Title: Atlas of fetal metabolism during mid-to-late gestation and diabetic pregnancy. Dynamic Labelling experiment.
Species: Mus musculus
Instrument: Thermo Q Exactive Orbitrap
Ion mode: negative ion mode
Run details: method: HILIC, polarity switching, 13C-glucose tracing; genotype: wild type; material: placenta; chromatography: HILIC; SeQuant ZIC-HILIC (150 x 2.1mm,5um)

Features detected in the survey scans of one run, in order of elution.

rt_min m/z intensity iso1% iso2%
16.47 130.0860 1.2e4 - -
16.47 678.7311 1.1e4 - -
16.47 174.9609 1.1e4 - -
16.53 237.9314 1.1e5 - -
16.53 343.8955 9.6e4 - -
16.53 408.8536 2.2e4 - -
16.53 398.8391 2.1e4 - -
16.53 383.8880 2.0e4 - -
16.53 605.8836 1.9e4 - -
16.53 436.8421 1.7e4 - -
16.53 840.6980 1.5e4 - -
16.53 370.8714 1.4e4 - -
16.53 734.7334 1.4e4 - -
16.53 645.8762 1.1e4 - -
16.53 662.7575 1.1e4 - -
16.53 550.7856 9.7e3 - -
16.53 187.0601 9.1e3 - -
16.58 277.9241 2.0e5 - -
16.58 312.9136 1.6e5 - -
16.58 347.8849 2.8e4 - -
16.58 498.7984 2.7e4 - -
16.58 546.8230 2.5e4 - -
16.58 464.8111 2.0e4 - -
16.58 449.8591 1.8e4 - -
16.58 145.9823 1.8e4 - -
16.58 74.9951 1.4e4 - -
16.58 596.7862 1.1e4 - -
16.58 187.9542 8.4e3 - -
16.64 206.9489 2.0e5 - -
16.64 268.9239 1.9e5 - -
16.64 306.9209 2.9e4 - -
16.64 367.8806 2.5e4 - -
16.64 372.8920 2.3e4 - -
16.64 488.8284 2.1e4 - -
16.64 304.9004 1.9e4 - -
16.64 272.9212 1.7e4 - -
16.64 422.8559 1.6e4 - -
16.64 230.9352 1.6e4 - -
16.64 540.8180 1.5e4 - -
16.64 474.8469 1.3e4 - -
